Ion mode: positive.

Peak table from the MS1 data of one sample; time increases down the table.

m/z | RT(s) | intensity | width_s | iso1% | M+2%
371.275 | 1047 | 2.3e1 | 10 | - | -
226.955 | 1047 | 1.9e1 | 7 | - | -
513.517 | 1047 | 1.9e1 | 3 | - | -
761.741 | 1047 | 1.7e1 | 5 | - | -
158.961 | 1047 | 1.7e1 | 4 | - | -
588.541 | 1048 | 5.5e1 | 4 | - | -
656.588 | 1048 | 5.4e1 | 5 | - | -
537.504 | 1048 | 4.3e1 | 24 | - | -
217.105 | 1048 | 3.0e1 | 5 | - | -
611.621 | 1048 | 2.9e1 | 4 | - | -
339.352 | 1048 | 2.8e1 | 5 | - | -
102.090 | 1048 | 2.6e1 | 11 | - | -
667.680 | 1048 | 2.4e1 | 5 | - | -
719.711 | 1048 | 2.4e1 | 8 | - | -
725.636 | 1048 | 2.4e1 | 4 | - | -
530.455 | 1048 | 1.9e1 | 3 | - | -
136.022 | 1048 | 1.6e1 | 4 | - | -
524.511 | 1048 | 4.7e1 | 10 | - | -
718.686 | 1048 | 4.4e1 | 6 | - | -
724.657 | 1048 | 3.1e1 | 4 | - | -
626.647 | 1048 | 2.8e1 | 4 | - | -
746.743 | 1048 | 2.3e1 | 6 | - | -
481.445 | 1048 | 1.5e1 | 5 | - | -
470.451 | 1048 | 1.5e1 | 4 | - | -
617.566 | 1049 | 5.4e1 | 12 | - | -
627.548 | 1049 | 4.3e1 | 12 | - | -
508.469 | 1049 | 3.2e1 | 5 | - | -
484.491 | 1049 | 1.9e1 | 5 | - | -
822.560 | 1049 | 1.4e1 | 4 | - | -
753.402 | 1049 | 5.4e1 | 3 | - | -
681.617 | 1049 | 4.9e1 | 3 | - | -
696.663 | 1049 | 4.6e1 | 8 | - | -
600.521 | 1049 | 4.1e1 | 9 | - | -
695.667 | 1049 | 3.7e1 | 3 | - | -
695.509 | 1049 | 3.4e1 | 3 | - | -
498.501 | 1049 | 2.6e1 | 8 | - | -
182.192 | 1050 | 5.3e1 | 12 | - | -
540.545 | 1050 | 5.2e1 | 4 | - | -
765.509 | 1050 | 4.8e1 | 4 | - | -
643.569 | 1050 | 4.2e1 | 4 | - | -
807.560 | 1050 | 3.8e1 | 4 | - | -
531.447 | 1050 | 3.1e1 | 5 | - | -
603.554 | 1050 | 5.4e1 | 11 | - | -
569.588 | 1050 | 3.4e1 | 9 | - | -
621.419 | 1050 | 2.4e1 | 5 | - | -
706.683 | 1051 | 5.0e1 | 6 | - | -
508.480 | 1051 | 3.7e1 | 7 | - | -
385.289 | 1051 | 2.9e1 | 3 | - | -
511.488 | 1051 | 2.5e1 | 9 | - | -
509.465 | 1051 | 2.1e1 | 3 | - | -
631.569 | 1051 | 5.2e1 | 3 | - | -
595.582 | 1051 | 5.2e1 | 7 | - | -
549.495 | 1051 | 4.7e1 | 4 | - | -
561.495 | 1051 | 4.5e1 | 5 | - | -
747.575 | 1051 | 3.2e1 | 5 | - | -
520.474 | 1051 | 3.1e1 | 5 | - | -
535.484 | 1051 | 3.1e1 | 4 | - | -
519.455 | 1051 | 3.0e1 | 8 | - | -
584.605 | 1051 | 2.9e1 | 5 | - | -
494.459 | 1051 | 2.5e1 | 13 | - | -
548.506 | 1052 | 5.3e1 | 9 | - | -
524.504 | 1052 | 4.8e1 | 9 | - | -
671.601 | 1052 | 3.8e1 | 6 | - | -
547.478 | 1052 | 3.4e1 | 8 | - | -
543.450 | 1052 | 2.9e1 | 6 | - | -
217.102 | 1052 | 2.7e1 | 4 | - | -
752.682 | 1052 | 2.0e1 | 4 | - | -
567.557 | 1052 | 5.2e1 | 3 | - | -
718.671 | 1052 | 3.5e1 | 3 | - | -
559.478 | 1052 | 3.2e1 | 5 | - | -
545.468 | 1052 | 3.1e1 | 6 | - | -
707.679 | 1052 | 3.1e1 | 3 | - | -
517.412 | 1052 | 3.0e1 | 4 | - | -
569.452 | 1052 | 1.9e1 | 5 | - | -
614.551 | 1053 | 5.1e1 | 5 | - | -
661.465 | 1053 | 4.8e1 | 5 | - | -
641.554 | 1053 | 3.7e1 | 7 | - | -
509.472 | 1053 | 2.4e1 | 9 | - | -
380.337 | 1053 | 1.7e1 | 4 | - | -
875.690 | 1053 | 1.4e1 | 3 | - | -
510.492 | 1053 | 4.6e1 | 9 | - | -
615.535 | 1053 | 4.6e1 | 7 | - | -
653.655 | 1053 | 3.8e1 | 5 | - | -
702.682 | 1053 | 3.8e1 | 5 | - | -
520.484 | 1053 | 3.7e1 | 10 | - | -
537.508 | 1053 | 3.5e1 | 3 | - | -
539.527 | 1053 | 3.4e1 | 5 | - | -
712.646 | 1053 | 3.3e1 | 3 | - | -
559.489 | 1053 | 3.2e1 | 5 | - | -
506.455 | 1053 | 2.8e1 | 8 | - | -
102.087 | 1053 | 2.5e1 | 4 | - | -
410.348 | 1053 | 1.6e1 | 6 | - | -
149.021 | 1053 | 1.2e1 | 6 | - | -
668.612 | 1054 | 4.8e1 | 5 | - | -
629.567 | 1054 | 4.6e1 | 8 | - | -
685.626 | 1054 | 3.0e1 | 7 | - | -
371.262 | 1054 | 2.3e1 | 6 | - | -
481.444 | 1054 | 1.7e1 | 4 | - | -
557.459 | 1054 | 3.1e1 | 6 | - | -
619.434 | 1054 | 1.5e1 | 4 | - | -
589.540 | 1055 | 4.4e1 | 6 | - | -
102.125 | 1055 | 4.0e1 | 22 | - | -
357.259 | 1055 | 3.5e1 | 4 | - | -
716.686 | 1055 | 3.3e1 | 6 | - | -
500.514 | 1055 | 1.4e1 | 5 | - | -
355.280 | 1055 | 1.3e1 | 3 | - | -
128.142 | 1055 | 5.2e1 | 4 | - | -
746.728 | 1055 | 3.0e1 | 10 | - | -
143.153 | 1055 | 2.7e1 | 2 | - | -
726.678 | 1055 | 2.5e1 | 2 | - | -
116.106 | 1056 | 3.4e1 | 2 | - | -
682.611 | 1056 | 3.4e1 | 5 | - | -
598.521 | 1056 | 3.3e1 | 5 | - | -
484.481 | 1056 | 2.2e1 | 5 | - | -
406.331 | 1056 | 2.1e1 | 4 | - | -
675.624 | 1056 | 5.1e1 | 4 | - | -
661.633 | 1056 | 4.8e1 | 4 | - | -
738.720 | 1056 | 2.8e1 | 5 | - | -
558.487 | 1056 | 2.6e1 | 6 | - | -
621.595 | 1057 | 5.5e1 | 5 | - | -
430.910 | 1057 | 3.8e1 | 4 | - | -
413.271 | 1057 | 3.2e1 | 4 | - | -
102.094 | 1057 | 1.6e1 | 4 | - | -
647.460 | 1057 | 1.6e1 | 4 | - | -
751.511 | 1057 | 5.5e1 | 3 | - | -
657.591 | 1057 | 5.3e1 | 12 | - | -
563.514 | 1057 | 5.2e1 | 6 | - | -
158.966 | 1057 | 4.4e1 | 7 | - | -
708.497 | 1057 | 4.3e1 | 6 | - | -
656.593 | 1057 | 4.1e1 | 4 | - | -
141.139 | 1057 | 4.1e1 | 4 | - | -
716.675 | 1057 | 3.6e1 | 4 | - | -
571.470 | 1057 | 2.5e1 | 4 | - | -
496.465 | 1058 | 2.7e1 | 3 | - | -
717.690 | 1058 | 2.7e1 | 5 | - | -
522.488 | 1058 | 4.8e1 | 11 | - | -
690.683 | 1058 | 4.2e1 | 4 | - | -
693.672 | 1058 | 3.8e1 | 7 | - | -
129.989 | 1058 | 3.5e1 | 16 | - | -
535.489 | 1058 | 3.0e1 | 4 | - | -
539.519 | 1058 | 3.0e1 | 4 | - | -
469.920 | 1058 | 1.7e1 | 7 | - | -
326.875 | 1058 | 1.5e1 | 5 | - | -
626.605 | 1059 | 4.8e1 | 5 | - | -
577.539 | 1059 | 4.7e1 | 6 | - | -
584.490 | 1059 | 3.1e1 | 4 | - | -
415.288 | 1059 | 1.9e1 | 5 | - | -
479.428 | 1059 | 1.8e1 | 2 | - | -
464.404 | 1059 | 1.4e1 | 4 | - | -
536.509 | 1059 | 5.0e1 | 6 | - | -
613.529 | 1059 | 3.4e1 | 4 | - | -
338.345 | 1060 | 5.1e1 | 4 | 36 | -
537.509 | 1060 | 4.0e1 | 6 | - | -
655.587 | 1060 | 3.7e1 | 4 | - | -
547.493 | 1060 | 3.3e1 | 4 | - | -
508.478 | 1060 | 3.1e1 | 6 | - | -
544.476 | 1060 | 2.2e1 | 6 | - | -
623.626 | 1060 | 5.1e1 | 5 | - | -
406.324 | 1060 | 2.8e1 | 4 | - | -
498.484 | 1060 | 2.3e1 | 4 | - | -
366.329 | 1060 | 1.9e1 | 4 | - | -
380.332 | 1060 | 1.8e1 | 5 | - | -
671.604 | 1061 | 4.4e1 | 6 | - | -
751.510 | 1061 | 3.6e1 | 7 | - | -
686.630 | 1061 | 5.1e1 | 5 | - | -
522.500 | 1062 | 4.7e1 | 5 | - | -
702.671 | 1062 | 4.3e1 | 3 | - | -
724.655 | 1062 | 3.6e1 | 6 | - | -
732.722 | 1062 | 3.5e1 | 7 | - | -
699.635 | 1062 | 3.4e1 | 9 | - | -
519.461 | 1062 | 3.1e1 | 6 | - | -
217.104 | 1062 | 2.7e1 | 6 | - | -
445.317 | 1062 | 2.7e1 | 4 | - | -
758.728 | 1062 | 2.2e1 | 7 | - | -
741.614 | 1062 | 1.8e1 | 7 | - | -
710.659 | 1063 | 4.8e1 | 6 | - | -
559.490 | 1063 | 4.3e1 | 7 | - | -
694.485 | 1063 | 4.0e1 | 4 | - | -
484.380 | 1063 | 2.8e1 | 5 | - | -
495.459 | 1063 | 2.0e1 | 5 | - | -
537.501 | 1063 | 4.3e1 | 4 | - | -
556.567 | 1063 | 2.8e1 | 3 | - | -
313.233 | 1063 | 2.7e1 | 7 | - | -
410.349 | 1063 | 2.1e1 | 5 | - | -
673.618 | 1064 | 4.8e1 | 12 | - | -
698.635 | 1064 | 4.4e1 | 5 | - | -
685.626 | 1064 | 3.1e1 | 6 | - | -
371.274 | 1064 | 2.3e1 | 9 | - | -
642.572 | 1065 | 5.3e1 | 4 | - | -
587.512 | 1065 | 4.6e1 | 7 | - | -
656.595 | 1065 | 4.5e1 | 4 | - | -
572.506 | 1065 | 4.1e1 | 6 | - | -
531.448 | 1065 | 3.2e1 | 4 | - | -
532.476 | 1065 | 3.0e1 | 4 | - | -
511.475 | 1065 | 2.8e1 | 4 | - | -
570.452 | 1065 | 2.6e1 | 5 | - | -
447.353 | 1065 | 1.8e1 | 4 | - | -
614.544 | 1065 | 5.3e1 | 5 | - | -
524.510 | 1065 | 4.6e1 | 5 | - | -
657.593 | 1065 | 4.5e1 | 4 | - | -
